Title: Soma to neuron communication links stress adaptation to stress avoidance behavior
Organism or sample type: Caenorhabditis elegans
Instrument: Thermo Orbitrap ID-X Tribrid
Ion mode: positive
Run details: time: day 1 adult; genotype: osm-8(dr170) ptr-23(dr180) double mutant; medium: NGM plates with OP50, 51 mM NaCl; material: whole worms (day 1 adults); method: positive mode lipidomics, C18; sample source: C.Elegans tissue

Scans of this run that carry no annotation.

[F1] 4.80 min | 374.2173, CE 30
88.1120 <100.0>,
59.0603 <60.5>,
169.0870 <48.4>,
270.7344 <42.5>,
69.0482 <40.9>,
177.8646 <39.3>,
74.0966 <38.4>,
243.8202 <35.8>

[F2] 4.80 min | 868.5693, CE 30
184.0731 <100.0>,
685.4794 <4.5>,
868.5657 <4.4>,
185.0772 <3.9>

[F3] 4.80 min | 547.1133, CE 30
123.1168 <100.0>,
202.1069 <67.1>,
88.1117 <65.7>,
285.1830 <55.8>,
159.0659 <43.4>,
334.7278 <40.8>,
102.1274 <35.9>,
381.0598 <31.4>,
60.9948 <30.5>

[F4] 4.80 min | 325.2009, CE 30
85.1012 <100.0>,
80.9741 <92.3>,
135.9343 <89.3>,
163.6086 <87.7>,
60.1555 <87.5>,
89.3629 <85.5>

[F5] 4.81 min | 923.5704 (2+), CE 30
216.1228 <100.0>,
923.5732 <61.2>,
298.2013 <38.9>,
202.1072 <25.7>,
285.1815 <22.7>,
166.1588 <21.3>,
499.3011 <19.9>,
391.7433 <19.4>,
1549.9456 <17.8>,
533.3315 <17.2>,
1548.9420 <17.0>,
675.4219 <15.6>,
485.2852 <15.2>,
817.0127 <15.0>

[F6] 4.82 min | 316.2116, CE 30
316.2088 <100.0>,
102.0910 <88.3>,
111.0434 <80.2>,
109.0649 <76.6>

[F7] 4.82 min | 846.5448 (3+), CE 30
184.0731 <100.0>,
846.5493 <14.5>,
185.0765 <8.1>,
202.1077 <4.4>,
663.4654 <3.8>

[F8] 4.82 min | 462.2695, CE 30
143.0943 <100.0>,
123.1171 <92.5>,
88.1118 <85.4>,
202.1077 <82.1>,
102.1275 <62.3>,
216.1228 <60.9>,
284.6842 <54.0>,
59.0603 <45.2>,
81.0697 <42.5>,
99.0434 <33.9>,
84.0803 <33.8>,
137.0984 <25.9>

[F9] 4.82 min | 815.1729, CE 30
184.0732 <100.0>,
185.0767 <6.7>,
123.1163 <4.3>,
202.1078 <4.0>,
86.0966 <3.6>,
216.1236 <3.5>

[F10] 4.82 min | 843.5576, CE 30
184.0731 <100.0>,
185.0765 <9.7>,
660.4671 <3.1>

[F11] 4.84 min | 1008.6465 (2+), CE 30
1008.6454 <100.0>,
184.1694 <31.2>,
216.1228 <24.1>,
285.1805 <14.9>,
166.1589 <14.0>,
298.2017 <13.3>,
202.1064 <13.0>,
499.2975 <9.1>,
858.0524 <8.4>,
901.5825 <8.0>,
485.2850 <8.0>,
901.0860 <7.9>,
284.1849 <7.1>,
759.4975 <6.8>

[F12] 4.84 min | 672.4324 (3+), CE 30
672.4305 <100.0>,
325.7227 <22.6>,
216.1233 <21.2>,
533.3347 <20.4>,
202.1078 <20.3>,
868.5596 <19.3>,
485.2862 <18.1>,
476.3178 <17.8>,
601.3955 <17.7>,
426.2760 <15.0>,
184.0736 <14.6>,
601.0569 <14.5>,
285.1837 <14.3>,
476.8196 <13.9>

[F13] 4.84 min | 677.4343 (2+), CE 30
658.9451 <100.0>,
659.4467 <73.7>,
659.9464 <30.4>,
1151.7302 <23.3>,
166.1589 <20.2>,
184.1693 <19.5>,
1152.7427 <13.6>,
367.2596 <12.2>,
476.3172 <11.6>,
202.1074 <10.0>,
677.4345 <9.3>,
508.3500 <9.2>,
476.8156 <7.7>,
285.1827 <7.2>

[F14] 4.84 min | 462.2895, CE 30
123.1168 <100.0>,
88.1121 <73.0>,
202.1069 <60.7>,
102.1278 <57.8>,
59.0605 <55.9>,
143.0958 <41.0>,
123.0801 <37.9>,
56.8905 <35.8>

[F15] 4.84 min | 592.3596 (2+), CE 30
574.3719 <100.0>,
216.1227 <55.7>,
574.8751 <49.7>,
982.5790 <33.5>,
123.1166 <29.6>,
166.1594 <20.9>,
367.2581 <20.0>,
202.1086 <17.4>,
467.3119 <15.4>,
485.2867 <14.7>,
850.5424 <14.6>,
439.3814 <13.3>,
983.6030 <13.1>,
184.0737 <11.7>

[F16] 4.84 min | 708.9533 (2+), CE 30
708.9533 <100.0>,
667.9116 <40.7>,
668.4162 <33.9>,
202.1073 <31.9>,
567.3585 <14.2>,
184.0727 <13.2>,
567.8604 <10.2>,
485.2852 <8.7>,
426.2742 <8.0>,
526.3270 <7.5>,
467.3102 <7.3>,
166.1595 <6.9>,
285.1786 <6.0>,
1051.6470 <5.8>

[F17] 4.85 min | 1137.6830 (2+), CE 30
1137.6840 <100.0>,
216.1230 <88.6>,
298.2019 <40.7>,
285.1797 <33.7>,
166.1586 <25.8>,
202.1079 <24.3>,
499.3042 <18.8>,
367.2562 <14.8>,
1977.1458 <13.0>,
485.2839 <11.8>,
1030.6329 <11.2>,
1692.9728 <10.7>,
1976.1204 <10.7>,
581.3860 <10.1>

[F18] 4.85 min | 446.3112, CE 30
88.1121 <100.0>,
59.0605 <47.0>,
236.0018 <45.6>,
87.0209 <38.0>,
366.2095 <35.9>,
343.9612 <35.7>

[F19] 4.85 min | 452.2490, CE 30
120.0573 <100.0>,
99.0441 <58.6>,
89.0596 <56.5>,
284.6853 <54.3>,
123.1177 <46.5>,
202.1078 <45.1>,
122.0539 <34.6>,
395.1617 <33.6>,
235.8112 <33.5>,
363.7932 <33.4>,
66.0103 <32.0>

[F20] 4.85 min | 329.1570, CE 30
329.1570 <100.0>,
123.0418 <77.6>,
255.1197 <70.7>,
59.0604 <58.6>,
197.0777 <45.4>,
148.9021 <43.3>

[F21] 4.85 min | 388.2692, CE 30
88.1119 <100.0>,
59.0602 <33.3>,
56.3207 <24.8>,
98.4853 <23.6>,
123.0798 <22.7>

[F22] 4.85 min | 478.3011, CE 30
88.1119 <100.0>,
59.0603 <7.2>,
183.0989 <5.2>,
99.0435 <5.0>

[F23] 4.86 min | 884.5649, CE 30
184.0732 <100.0>,
701.4702 <6.3>,
655.4376 <3.4>

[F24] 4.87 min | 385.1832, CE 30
123.0417 <100.0>,
59.0603 <81.5>,
109.0642 <75.0>,
97.0646 <61.8>,
298.9898 <52.6>

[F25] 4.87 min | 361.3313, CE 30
59.0603 <100.0>,
89.0594 <74.4>,
116.1525 <40.3>,
88.9926 <35.5>

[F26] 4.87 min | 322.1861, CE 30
314.8752 <100.0>,
57.0333 <91.1>,
71.0489 <87.4>,
268.8870 <78.8>,
52.0188 <75.0>

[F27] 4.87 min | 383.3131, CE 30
383.3162 <100.0>,
333.8352 <13.1>,
129.8782 <12.4>,
356.1757 <11.3>

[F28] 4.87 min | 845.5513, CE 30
184.0732 <100.0>,
185.0769 <10.3>

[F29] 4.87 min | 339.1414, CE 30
209.0789 <100.0>,
123.1170 <93.6>,
279.1228 <84.7>,
97.1007 <78.2>,
95.0852 <75.9>,
335.6672 <55.4>,
78.9702 <47.7>

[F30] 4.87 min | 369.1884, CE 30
209.0791 <100.0>,
153.8065 <25.0>,
59.0055 <24.1>,
250.1049 <21.2>

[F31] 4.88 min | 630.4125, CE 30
165.0916 <100.0>,
239.1279 <68.9>,
129.0550 <60.4>,
392.2921 <30.1>,
107.0856 <25.5>,
592.8320 <23.9>

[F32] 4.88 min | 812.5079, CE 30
184.0732 <100.0>,
86.0961 <3.1>

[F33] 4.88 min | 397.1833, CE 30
209.0775 <100.0>,
184.0740 <89.1>,
267.1207 <82.6>,
123.0413 <79.9>,
59.0605 <77.1>,
234.2296 <62.5>,
87.0225 <61.4>,
123.0800 <60.8>,
109.1010 <60.4>,
191.9500 <59.6>,
83.0494 <59.0>,
94.0488 <54.7>

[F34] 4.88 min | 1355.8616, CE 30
1317.8872 <100.0>,
1319.9026 <55.7>,
166.1594 <35.2>,
1318.8821 <26.0>,
467.3442 <25.6>,
1191.9282 <22.0>,
542.8812 <21.2>,
472.2988 <19.2>,
300.0955 <19.1>,
522.9902 <16.4>

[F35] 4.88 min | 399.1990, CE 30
399.1931 <100.0>,
59.0604 <85.3>,
363.2911 <55.2>,
157.0494 <52.6>,
227.1501 <51.2>,
162.0325 <45.9>,
162.0513 <44.2>

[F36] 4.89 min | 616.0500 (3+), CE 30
616.0513 <100.0>,
216.1246 <65.3>,
184.0737 <60.0>,
545.3479 <55.6>,
545.0128 <49.0>,
446.1600 <47.8>,
202.1096 <37.3>,
192.5034 <35.6>

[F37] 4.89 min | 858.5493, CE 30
184.0731 <100.0>,
675.4594 <8.1>,
185.0771 <3.6>

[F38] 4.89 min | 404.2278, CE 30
88.1123 <100.0>,
59.0604 <59.5>,
99.0441 <35.8>,
105.8530 <35.1>,
123.1177 <32.6>

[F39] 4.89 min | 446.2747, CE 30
88.1117 <100.0>,
59.0602 <65.6>,
238.7697 <60.1>,
67.3469 <55.1>,
54.6590 <50.5>

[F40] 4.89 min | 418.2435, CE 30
88.1120 <100.0>,
59.0603 <88.1>,
133.0759 <39.6>,
51.9657 <37.7>,
345.3581 <37.1>,
196.1207 <34.9>

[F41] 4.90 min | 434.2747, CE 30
59.0603 <100.0>,
99.0444 <67.7>,
74.0966 <66.9>,
88.1118 <56.5>,
97.0644 <56.0>,
71.0850 <48.8>

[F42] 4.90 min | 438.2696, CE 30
89.0597 <100.0>,
239.1493 <68.9>,
133.1751 <59.0>,
150.0264 <57.2>,
108.8585 <56.4>

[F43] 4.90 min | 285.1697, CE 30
285.1675 <100.0>,
97.0649 <79.6>

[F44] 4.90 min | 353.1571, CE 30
353.1575 <100.0>,
123.0801 <56.7>,
265.1426 <43.2>,
50.9788 <42.3>,
209.0778 <39.6>,
123.1158 <37.9>,
196.9014 <37.5>

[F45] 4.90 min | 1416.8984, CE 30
1416.9004 <100.0>,
1334.8269 <34.1>,
166.1600 <15.3>,
235.2129 <14.0>

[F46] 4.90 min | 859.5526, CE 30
184.0731 <100.0>,
185.0768 <9.0>,
677.4768 <4.1>,
676.4639 <3.6>

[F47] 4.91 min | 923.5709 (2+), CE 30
184.0734 <100.0>,
923.5840 <86.0>,
216.1236 <71.5>,
202.1074 <53.7>,
298.2020 <43.5>,
166.1601 <35.2>,
817.0150 <35.2>,
285.1834 <32.8>,
499.3092 <24.9>,
1472.5338 <20.7>,
331.1502 <20.5>,
427.7147 <20.0>,
367.2598 <19.5>,
712.3369 <18.5>

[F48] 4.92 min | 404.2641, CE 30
88.1121 <100.0>,
314.2146 <50.5>,
66.7641 <48.8>,
63.9510 <48.1>,
87.4003 <47.9>,
234.6515 <46.4>,
87.5719 <45.3>,
66.7690 <44.5>,
160.5811 <43.6>

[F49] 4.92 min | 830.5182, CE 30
184.0732 <100.0>

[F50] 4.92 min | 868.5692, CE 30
184.0731 <100.0>,
685.4903 <5.1>

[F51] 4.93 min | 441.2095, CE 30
59.0603 <100.0>,
170.0633 <67.1>,
277.1434 <63.6>,
63.0536 <62.8>

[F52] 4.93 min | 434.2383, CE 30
88.1118 <100.0>,
74.0963 <59.4>,
59.0604 <58.9>,
224.1676 <42.5>,
85.9252 <39.6>,
97.0639 <38.8>,
337.9077 <36.7>,
184.0714 <33.9>,
197.9342 <33.6>

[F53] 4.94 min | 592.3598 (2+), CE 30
574.3743 <100.0>,
982.5930 <79.7>,
574.8756 <67.7>,
123.1168 <66.7>,
485.2877 <49.0>,
166.1599 <48.8>,
284.1854 <43.4>,
216.1240 <37.7>,
467.3103 <32.0>,
983.6058 <28.1>,
366.7610 <27.6>,
202.1067 <27.0>,
325.7241 <25.5>,
355.7829 <24.4>

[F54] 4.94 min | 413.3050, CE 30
413.3110 <100.0>,
301.1417 <59.6>,
189.0154 <16.4>,
59.0605 <14.9>,
171.0049 <13.5>,
134.0775 <5.2>,
312.8757 <4.4>,
137.0409 <4.4>,
186.2288 <4.3>,
274.9151 <4.3>

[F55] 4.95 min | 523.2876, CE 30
122.0547 <100.0>,
59.0603 <67.0>,
486.3177 <64.6>,
488.3182 <59.8>,
312.3510 <54.1>,
508.2632 <52.5>,
97.0646 <51.6>,
269.2847 <50.2>,
104.1148 <50.0>,
320.2079 <49.6>,
339.8409 <46.6>,
112.8981 <42.6>

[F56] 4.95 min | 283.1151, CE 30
123.5238 <100.0>,
58.7245 <99.4>,
99.5131 <98.8>,
103.5424 <98.1>,
70.2006 <94.3>,
68.2204 <93.6>

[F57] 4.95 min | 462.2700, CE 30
88.1118 <100.0>,
59.0603 <99.1>,
102.1277 <80.2>,
124.0843 <66.9>,
71.8882 <52.7>

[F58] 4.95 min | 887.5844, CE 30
184.0731 <100.0>,
800.5063 <17.8>,
125.0002 <3.7>,
705.4843 <3.2>

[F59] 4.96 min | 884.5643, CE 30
184.0731 <100.0>,
655.4366 <5.5>,
701.4752 <5.3>,
146.9821 <4.8>

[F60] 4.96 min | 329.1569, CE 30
329.1561 <100.0>,
130.0071 <58.8>,
227.2822 <55.6>,
280.9637 <51.7>,
112.0717 <51.7>

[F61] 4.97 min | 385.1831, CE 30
97.0649 <100.0>,
184.0747 <85.4>,
88.1117 <69.4>,
109.0647 <67.6>,
123.0413 <66.0>,
298.0377 <47.2>,
107.0313 <45.5>,
59.0604 <42.2>,
137.0581 <41.6>,
206.8592 <41.0>

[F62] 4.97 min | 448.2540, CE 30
88.1120 <100.0>,
59.0603 <44.3>,
118.1236 <32.4>,
283.9335 <31.2>,
184.0730 <28.4>,
84.0288 <27.7>,
99.0436 <26.1>,
74.0962 <26.0>,
65.0363 <25.9>

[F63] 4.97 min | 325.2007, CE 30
97.0647 <100.0>,
108.0460 <86.1>,
253.7830 <84.8>

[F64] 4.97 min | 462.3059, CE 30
88.1119 <100.0>,
102.1274 <46.8>,
169.0878 <33.0>,
183.1020 <29.7>

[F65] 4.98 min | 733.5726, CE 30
184.0737 <100.0>,
412.2843 <62.9>,
337.2522 <28.6>,
319.2397 <18.2>,
413.2945 <16.5>,
87.8853 <15.9>,
436.1537 <15.3>,
497.2463 <14.4>,
185.0757 <13.3>,
210.9808 <12.9>

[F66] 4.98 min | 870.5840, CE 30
184.0731 <100.0>,
185.0766 <4.2>,
687.4860 <3.7>,
870.5814 <3.6>

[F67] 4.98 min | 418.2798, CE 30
88.1121 <100.0>,
123.0804 <76.7>,
400.4991 <51.6>,
262.6834 <49.8>,
120.2939 <49.2>,
203.6834 <47.2>,
85.5965 <44.8>,
131.7874 <43.5>,
121.7997 <40.6>

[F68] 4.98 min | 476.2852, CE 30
59.0604 <100.0>,
88.1123 <66.7>,
101.0602 <56.6>,
378.0660 <52.9>,
109.1004 <52.1>,
113.0594 <46.4>,
107.0726 <41.4>

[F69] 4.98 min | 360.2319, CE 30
360.2321 <100.0>,
88.1119 <5.0>,
123.0796 <2.3>,
92.9710 <1.8>

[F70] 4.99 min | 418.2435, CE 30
88.1117 <100.0>,
133.0757 <83.6>,
101.0597 <60.4>,
179.8491 <56.1>,
292.2941 <55.3>,
167.8525 <54.0>,
400.6579 <52.3>,
304.3512 <51.2>

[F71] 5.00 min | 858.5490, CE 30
184.0731 <100.0>,
185.0771 <5.1>,
675.4592 <4.5>

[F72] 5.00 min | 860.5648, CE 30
184.0731 <100.0>,
677.4748 <4.7>,
185.0769 <3.3>

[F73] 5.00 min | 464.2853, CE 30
74.0964 <100.0>,
88.1121 <26.5>,
162.4192 <24.8>,
313.9278 <19.7>

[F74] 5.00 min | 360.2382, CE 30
88.1120 <100.0>,
174.9885 <62.5>,
173.1414 <56.8>,
316.6623 <55.0>

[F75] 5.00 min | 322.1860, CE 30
307.0106 <100.0>,
57.5978 <85.4>,
164.6487 <79.1>,
108.9768 <77.5>,
73.6290 <72.9>,
118.8861 <71.0>

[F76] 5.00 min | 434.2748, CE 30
88.1120 <100.0>,
74.0961 <54.3>,
55.8906 <46.5>,
297.2388 <43.8>,
84.9282 <42.1>

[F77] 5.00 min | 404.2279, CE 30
88.1121 <100.0>,
74.0971 <33.4>,
252.1019 <28.5>,
314.1023 <26.4>

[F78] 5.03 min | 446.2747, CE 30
88.1121 <100.0>,
102.1275 <54.6>,
104.9766 <33.7>,
115.0759 <28.0>

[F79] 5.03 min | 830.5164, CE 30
184.0732 <100.0>,
185.0760 <3.8>

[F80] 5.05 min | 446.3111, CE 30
88.1120 <100.0>,
122.3670 <37.0>,
98.5524 <36.9>,
107.2661 <36.4>,
133.4241 <32.0>,
215.6514 <31.0>,
54.2413 <27.8>

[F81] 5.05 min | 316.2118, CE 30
316.2139 <100.0>,
102.0916 <63.5>,
61.0227 <50.9>,
85.0426 <45.6>,
110.8931 <45.4>,
273.8995 <45.1>,
166.2005 <43.3>

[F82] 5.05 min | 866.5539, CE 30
184.0731 <100.0>,
683.4636 <17.7>,
866.5499 <4.8>,
185.0770 <4.4>,
807.4664 <3.9>

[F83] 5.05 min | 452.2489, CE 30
239.1487 <100.0>,
344.2920 <85.7>,
98.9212 <82.7>,
418.4142 <78.6>,
89.0591 <72.0>

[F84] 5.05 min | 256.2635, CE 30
256.2635 <100.0>,
66.6613 <13.6>,
58.8506 <13.3>,
75.0862 <13.2>,
111.0435 <12.9>,
66.6661 <12.9>

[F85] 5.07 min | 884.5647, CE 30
184.0732 <100.0>,
701.4756 <4.0>,
655.4297 <3.2>,
146.9823 <3.0>

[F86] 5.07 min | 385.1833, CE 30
97.0646 <100.0>,
109.0649 <87.4>,
88.1122 <74.1>,
59.0604 <59.3>,
53.0273 <52.9>

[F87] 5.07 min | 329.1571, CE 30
181.0834 <100.0>,
224.2656 <88.2>,
214.0493 <83.5>,
60.9799 <81.8>

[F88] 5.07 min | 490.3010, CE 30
88.1121 <100.0>,
100.1113 <59.4>,
352.3944 <48.6>,
59.0604 <47.0>

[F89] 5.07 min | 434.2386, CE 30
88.1120 <100.0>,
149.0232 <34.5>,
290.9430 <33.0>,
160.1376 <31.0>,
189.9636 <29.2>,
61.9710 <27.6>,
106.8522 <27.2>

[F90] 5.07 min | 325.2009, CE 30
97.0643 <100.0>,
129.8821 <74.4>,
69.0698 <73.5>,
62.9564 <67.4>,
197.2372 <66.5>

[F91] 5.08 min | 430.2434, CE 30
88.1121 <100.0>,
132.6109 <36.6>,
50.5195 <35.2>,
108.5006 <30.3>
